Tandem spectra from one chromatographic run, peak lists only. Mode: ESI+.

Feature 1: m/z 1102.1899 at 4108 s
Peak,m/z,intensità
1,487.4507,7
2,524.7490,5
3,550.7076,100
4,551.5890,3
5,552.6984,82
6,578.7834,5
7,1084.2460,5

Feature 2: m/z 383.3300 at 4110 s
Peak,m/z,intensità
1,107.0458,6
2,157.0582,18
3,163.1852,9
4,211.1748,7
5,215.1626,5
6,229.2419,7
7,247.2669,13
8,253.1990,10
9,327.0782,6
10,365.3628,100

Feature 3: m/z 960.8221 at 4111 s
Peak,m/z,intensità
1,184.0731,100
2,239.0221,19
3,255.0163,19
4,439.2355,44
5,491.3089,24
6,505.3245,18
7,507.3012,22
8,663.6160,15
9,691.5249,45
10,860.4843,14

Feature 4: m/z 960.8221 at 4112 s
Peak,m/z,intensità
1,605.6895,53
2,641.6382,19
3,643.6521,16
4,898.1617,6
5,907.9843,29
6,909.9270,42
7,925.8945,92
8,942.1003,8
9,943.0339,40
10,943.9808,100

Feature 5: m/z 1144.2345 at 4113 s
Peak,m/z,intensità
1,540.6692,51
2,541.5325,63
3,552.7249,39
4,557.5317,41
5,566.7484,33
6,568.7073,29
7,578.7738,47
8,592.8200,51
9,788.6071,50
10,1126.2974,100

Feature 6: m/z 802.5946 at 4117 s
Peak,m/z,intensità
1,184.0300,74
2,533.6442,22
3,573.7175,5
4,619.6737,7
5,661.8073,11
6,743.7057,17
7,744.7625,11
8,784.2084,17
9,784.8350,100
10,785.7734,9

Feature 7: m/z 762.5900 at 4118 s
Peak,m/z,intensità
1,184.0752,100
2,185.0016,25
3,577.6079,96
4,621.6656,14
5,704.8539,15
6,716.9617,9
7,726.9573,10
8,743.8849,36
9,744.8412,77
10,745.8724,44

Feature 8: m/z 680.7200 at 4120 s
Peak,m/z,intensità
1,592.9013,8
2,593.8342,30
3,605.7460,10
4,622.8887,7
5,624.8326,5
6,627.7729,14
7,645.8090,40
8,661.8586,17
9,662.8065,100
10,663.8227,62

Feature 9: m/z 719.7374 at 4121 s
Peak,m/z,intensità
1,184.0500,18
2,525.7327,12
3,578.6437,85
4,659.7596,20
5,662.7479,16
6,663.7863,15
7,683.9513,12
8,700.9192,32
9,701.8430,100
10,702.8079,19

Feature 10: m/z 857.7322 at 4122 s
Peak,m/z,intensità
1,184.0563,35
2,538.2224,11
3,716.8691,21
4,797.9244,18
5,799.8706,11
6,801.7939,60
7,821.9016,13
8,838.9946,19
9,840.0114,100
10,841.0571,13

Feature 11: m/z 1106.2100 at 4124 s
Peak,m/z,intensità
1,296.3310,5
2,297.3345,3
3,552.6075,49
4,553.6108,100
5,554.6141,51

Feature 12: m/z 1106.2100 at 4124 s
Peak,m/z,intensità
1,552.7336,53
2,553.7087,100
3,554.6855,53

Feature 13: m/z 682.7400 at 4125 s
Peak,m/z,intensità
1,383.4596,13
2,551.8373,4
3,624.5698,3
4,646.0513,3
5,646.9327,14
6,647.8212,26
7,664.0182,8
8,664.8458,100
9,665.7401,42

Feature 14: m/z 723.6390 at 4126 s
Peak,m/z,intensità
1,578.8148,14
2,599.6224,16
3,606.9021,16
4,625.6841,14
5,663.1725,16
6,663.9554,16
7,665.8909,14
8,704.9116,49
9,705.8661,100
10,706.8038,37

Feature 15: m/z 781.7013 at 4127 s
Peak,m/z,intensità
1,391.3627,9
2,509.5990,10
3,650.8443,21
4,722.6840,16
5,723.7128,19
6,725.6926,100
7,746.7794,33
8,762.9879,9
9,763.9092,49
10,764.8545,17

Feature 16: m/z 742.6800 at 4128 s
Peak,m/z,intensità
1,467.5280,12
2,468.5535,38
3,469.5293,36
4,495.6000,26
5,496.5929,89
6,497.5749,100
7,523.6070,12
8,524.6276,45
9,525.6139,62
10,724.8615,12

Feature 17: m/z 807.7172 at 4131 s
Peak,m/z,intensità
1,497.5133,15
2,534.7365,19
3,536.6735,18
4,550.7152,19
5,683.9315,17
6,747.8929,15
7,751.8016,28
8,789.1080,29
9,789.9872,100
10,790.9270,20

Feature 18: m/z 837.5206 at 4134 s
Peak,m/z,intensità
1,340.0249,10
2,463.5550,100
3,778.8245,9
4,780.8892,5
5,819.0288,4
6,820.0790,6
7,820.7145,12

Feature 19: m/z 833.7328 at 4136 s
Peak,m/z,intensità
1,184.0943,17
2,581.5482,19
3,773.8650,29
4,775.8815,15
5,777.8918,22
6,797.9445,23
7,798.8911,16
8,814.9795,20
9,815.8942,100
10,816.9255,38

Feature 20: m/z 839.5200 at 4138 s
Peak,m/z,intensità
1,342.0102,11
2,447.6563,49
3,463.5551,100
4,552.7550,10
5,762.7036,64
6,780.7545,52
7,792.8347,99
8,821.1234,24
9,821.9352,57
10,822.7656,72

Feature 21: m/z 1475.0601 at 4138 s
Peak,m/z,intensità
1,853.6693,47
2,854.5996,53
3,871.5715,77
4,872.6061,87
5,881.6705,29
6,882.5903,40
7,899.6323,100
8,900.7112,90
9,901.7699,25
10,1456.4126,21

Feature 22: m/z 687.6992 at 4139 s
Peak,m/z,intensità
1,463.5211,9
2,477.5511,10
3,491.6948,9
4,505.6545,9
5,533.6911,11
6,547.6279,11
7,561.7293,11
8,603.7141,11
9,651.9166,10
10,669.8437,100

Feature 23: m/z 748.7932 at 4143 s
Peak,m/z,intensità
1,95.0853,4
2,109.1012,4
3,184.0732,100
4,185.0766,9
5,186.0769,3
6,748.7861,20

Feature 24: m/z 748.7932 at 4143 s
Peak,m/z,intensità
1,184.0325,20
2,554.7911,9
3,607.8130,18
4,690.9305,8
5,703.9620,10
6,705.5946,25
7,706.7764,12
8,712.9413,8
9,730.8878,100
10,731.9161,47

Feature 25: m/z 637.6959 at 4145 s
Peak,m/z,intensità
1,259.2055,4
2,300.3245,4
3,301.3293,4
4,324.3606,2
5,329.3620,2
6,356.3892,2
7,357.3881,2
8,591.6245,15
9,619.7084,3
10,637.7038,100

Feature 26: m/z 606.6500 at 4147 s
Peak,m/z,intensità
1,284.3102,71
2,284.9217,4
3,300.3619,16
4,340.4085,100
5,356.4342,18
6,588.7903,8

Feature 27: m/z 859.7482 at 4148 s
Peak,m/z,intensità
1,184.1678,19
2,603.7532,13
3,605.5830,20
4,674.8240,62
5,718.9032,38
6,799.8940,28
7,802.0343,29
8,813.8892,13
9,841.9714,100
10,843.0710,44

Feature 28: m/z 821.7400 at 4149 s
Peak,m/z,intensità
1,521.5494,33
2,522.5514,36
3,523.5601,28
4,548.5701,56
5,549.5864,100
6,550.5816,82
7,576.5824,26
8,577.6105,30
9,578.5996,33
10,804.8665,68

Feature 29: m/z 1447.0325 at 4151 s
Peak,m/z,intensità
1,853.6753,91
2,854.6971,62
3,862.9948,32
4,870.8243,25
5,871.6720,79
6,872.6730,100
7,873.7124,23
8,899.4675,31
9,1193.0291,28
10,1429.5853,32

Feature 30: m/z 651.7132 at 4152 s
Peak,m/z,intensità
1,95.0855,7
2,267.2685,8
3,268.2719,6
4,295.2994,100
5,296.3028,85
6,323.3306,82
7,324.3342,85
8,352.3646,6
9,563.6339,6
10,567.6268,6

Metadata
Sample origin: Homo sapiens
Mass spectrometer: LTQ Orbitrap Velos
Material: primary human airway epithelial cells
Treatment: icMERS-CoV infection
Time: 0 h
Method: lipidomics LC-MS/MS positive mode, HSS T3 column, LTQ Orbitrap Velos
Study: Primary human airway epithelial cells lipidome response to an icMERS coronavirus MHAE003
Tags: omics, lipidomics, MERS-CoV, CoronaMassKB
